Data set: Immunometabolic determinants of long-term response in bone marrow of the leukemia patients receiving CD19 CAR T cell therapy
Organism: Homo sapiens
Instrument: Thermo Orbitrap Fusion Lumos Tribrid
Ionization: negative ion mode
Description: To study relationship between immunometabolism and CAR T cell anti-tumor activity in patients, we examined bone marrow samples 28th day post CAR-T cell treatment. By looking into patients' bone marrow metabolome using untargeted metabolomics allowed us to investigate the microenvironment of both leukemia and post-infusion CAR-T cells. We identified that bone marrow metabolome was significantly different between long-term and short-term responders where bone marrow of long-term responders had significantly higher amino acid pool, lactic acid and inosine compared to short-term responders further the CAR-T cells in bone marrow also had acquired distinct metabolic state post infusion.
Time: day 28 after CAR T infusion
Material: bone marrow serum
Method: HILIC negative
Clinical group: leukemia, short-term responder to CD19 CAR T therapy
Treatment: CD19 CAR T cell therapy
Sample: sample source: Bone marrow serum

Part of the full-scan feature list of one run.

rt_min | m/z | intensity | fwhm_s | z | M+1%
9.43 | 336.9851 | 3.7e5 | 5 | 1 | 10
9.43 | 260.9984 | 3.6e5 | 5 | 1 | 7
9.43 | 285.9894 | 1.2e5 | 21 | - | -
9.43 | 374.9406 | 1.1e5 | 5 | - | -
9.43 | 358.9632 | 1.0e5 | 5 | - | -
9.43 | 315.0416 | 9.5e4 | 19 | - | -
9.44 | 161.0932 | 9.6e4 | 4 | - | -
9.47 | 116.9285 | 3.6e5 | 18 | - | -
9.49 | 368.0593 | 4.0e5 | 2 | 1 | 10
9.49 | 178.9602 | 1.1e5 | 23 | - | -
9.50 | 238.9814 | 1.7e5 | 22 | - | -
9.50 | 240.8708 | 1.5e5 | 19 | - | -
9.50 | 182.0320 | 9.7e4 | 18 | - | -
9.50 | 260.9632 | 9.3e4 | 19 | - | -
9.51 | 121.0295 | 2.4e5 | 44 | - | -
9.51 | 425.0811 | 1.0e5 | 3 | - | -
9.51 | 237.8712 | 9.6e4 | 32 | - | -
9.51 | 178.9727 | 7.5e4 | 16 | - | -
9.51 | 208.9346 | 6.5e4 | 10 | - | -
9.52 | 172.9579 | 3.3e5 | 17 | - | -
9.52 | 94.9806 | 1.7e5 | 57 | - | -
9.52 | 238.8701 | 1.1e5 | 20 | - | -
9.52 | 234.8722 | 8.7e4 | 18 | - | -
9.52 | 242.8729 | 6.3e4 | 19 | - | -
9.52 | 232.9248 | 6.2e4 | 11 | - | -
9.53 | 254.9490 | 7.1e4 | 22 | - | -
9.55 | 196.9944 | 8.4e4 | 17 | - | -
9.56 | 154.9474 | 7.1e4 | 15 | - | -
9.56 | 239.8713 | 6.1e4 | 18 | - | -
9.57 | 283.0286 | 2.5e5 | 25 | 1 | 19
9.58 | 276.9406 | 1.8e5 | 34 | - | -
9.58 | 418.9530 | 6.9e4 | 20 | - | -
9.60 | 336.9497 | 2.4e5 | 22 | - | -
9.61 | 129.0557 | 2.2e5 | 22 | - | -
9.61 | 323.1462 | 7.9e4 | 3 | - | -
9.63 | 124.0404 | 1.1e5 | 63 | - | -
9.68 | 236.9923 | 2.8e5 | 22 | - | -
9.68 | 517.0044 | 2.1e5 | 24 | - | -
9.68 | 204.0263 | 7.4e4 | 29 | - | -
9.68 | 361.0126 | 2.2e5 | 20 | - | -
